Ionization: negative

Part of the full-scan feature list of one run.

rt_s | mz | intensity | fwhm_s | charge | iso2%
211 | 771.174 | 6.6e1 | 6 | - | -
213 | 841.046 | 2.2e2 | 4 | - | -
213 | 843.063 | 1.5e2 | 5 | - | -
213 | 732.008 | 7.8e1 | 4 | - | -
213 | 625.123 | 6.1e1 | 7 | - | -
213 | 1103.237 | 5.2e1 | 5 | - | -
214 | 1219.265 | 5.8e4 | 4 | 1 | 29
214 | 609.126 | 5.0e4 | 4 | 1 | -
214 | 609.893 | 3.2e3 | 3 | 1 | -
214 | 693.093 | 2.3e3 | 3 | 1 | -
214 | 755.018 | 1.5e3 | 4 | 1 | 47
214 | 1345.153 | 1.2e3 | 4 | - | -
214 | 1217.253 | 1.1e3 | 4 | - | -
214 | 753.017 | 1.1e3 | 5 | - | -
214 | 754.018 | 8.9e2 | 5 | - | -
214 | 1348.158 | 8.8e2 | 4 | - | -
214 | 752.019 | 8.5e2 | 5 | - | -
214 | 751.020 | 6.6e2 | 5 | - | -
214 | 749.016 | 6.4e2 | 5 | - | -
214 | 1343.151 | 6.4e2 | 4 | - | -
214 | 612.152 | 6.2e2 | 6 | - | -
214 | 609.516 | 5.8e2 | 4 | - | -
214 | 1277.191 | 5.7e2 | 4 | 1 | -
214 | 750.038 | 4.1e2 | 4 | - | -
214 | 691.095 | 4.0e2 | 5 | 1 | -
214 | 461.056 | 3.0e2 | 5 | - | -
214 | 736.006 | 2.7e2 | 4 | - | -
214 | 1274.183 | 2.4e2 | 4 | - | -
214 | 832.991 | 2.1e2 | 4 | 1 | -
214 | 607.114 | 2.1e2 | 5 | - | -
214 | 623.110 | 2.0e2 | 5 | 1 | -
214 | 739.010 | 2.0e2 | 4 | - | -
214 | 738.012 | 1.8e2 | 4 | - | -
214 | 836.983 | 1.5e2 | 5 | - | -
214 | 830.997 | 1.4e2 | 4 | - | -
214 | 835.986 | 1.3e2 | 4 | - | -
214 | 829.995 | 9.1e1 | 4 | - | -
214 | 463.069 | 7.8e1 | 4 | - | -
214 | 876.886 | 7.8e1 | 7 | - | -
214 | 826.991 | 7.4e1 | 4 | - | -
214 | 771.016 | 6.9e1 | 5 | - | -
215 | 711.051 | 1.8e3 | 6 | 1 | -
215 | 812.969 | 3.9e2 | 6 | - | -
215 | 714.052 | 3.2e2 | 6 | - | -
215 | 814.972 | 2.7e2 | 8 | - | -
215 | 704.046 | 2.1e2 | 4 | - | -
215 | 608.110 | 1.4e2 | 10 | - | -
215 | 808.938 | 1.3e2 | 6 | - | -
215 | 807.941 | 1.2e2 | 5 | - | -
215 | 881.892 | 9.6e1 | 7 | - | -
215 | 875.896 | 8.1e1 | 5 | - | -
215 | 703.017 | 7.9e1 | 4 | - | -
217 | 305.773 | 4.5e1 | 7 | - | -
218 | 577.115 | 2.2e3 | 4 | 1 | -
218 | 633.035 | 5.6e2 | 4 | - | -
218 | 636.036 | 1.1e2 | 4 | - | -
220 | 308.777 | 4.9e1 | 6 | - | -
220 | 1153.235 | 4.1e1 | 5 | - | -
222 | 739.184 | 2.2e4 | 3 | 1 | 9
222 | 841.112 | 1.1e3 | 3 | 1 | 49
222 | 885.075 | 7.1e2 | 3 | 1 | -
222 | 795.108 | 6.0e2 | 6 | 1 | 52
222 | 883.075 | 5.5e2 | 4 | 1 | -
222 | 882.078 | 4.8e2 | 4 | - | -
222 | 945.033 | 2.4e2 | 4 | - | -
222 | 865.066 | 2.2e2 | 3 | - | -
222 | 864.064 | 2.0e2 | 3 | - | -
222 | 593.131 | 1.7e2 | 3 | - | -
222 | 869.070 | 1.4e2 | 4 | - | -
222 | 937.997 | 1.0e2 | 4 | - | -
222 | 1009.951 | 9.1e1 | 3 | - | -
223 | 306.775 | 5.3e1 | 9 | - | -
226 | 303.774 | 5.2e1 | 11 | - | -
227 | 300.778 | 3.6e1 | 13 | - | -
230 | 302.778 | 6.6e1 | 14 | - | -
231 | 593.131 | 1.7e3 | 4 | 1 | -
231 | 250.934 | 3.8e1 | 9 | - | -
234 | 290.064 | 1.0e3 | 4 | - | -
234 | 373.024 | 8.1e2 | 3 | - | -
234 | 245.071 | 6.1e2 | 4 | - | -
234 | 477.050 | 6.1e2 | 3 | 1 | -
234 | 434.949 | 5.6e2 | 4 | - | -
234 | 432.948 | 4.2e2 | 3 | - | -
234 | 431.950 | 3.7e2 | 3 | - | -
234 | 436.951 | 2.9e2 | 4 | - | -
234 | 428.951 | 2.9e2 | 4 | - | -
234 | 346.991 | 2.9e2 | 6 | - | -
234 | 287.046 | 2.2e2 | 5 | - | -
234 | 122.964 | 1.8e2 | 7 | - | -
234 | 348.992 | 1.2e2 | 3 | - | -
234 | 494.908 | 9.6e1 | 4 | - | -
234 | 462.946 | 9.4e1 | 5 | - | -
234 | 179.027 | 9.3e1 | 4 | - | -
234 | 125.020 | 6.9e1 | 5 | - | -
234 | 804.937 | 5.3e1 | 7 | - | -
234 | 464.949 | 5.1e1 | 4 | - | -
236 | 387.190 | 2.1e2 | 3 | - | -
237 | 609.125 | 3.4e3 | 4 | 1 | 10
237 | 865.172 | 2.1e3 | 4 | 1 | -
237 | 713.050 | 2.3e2 | 3 | - | -
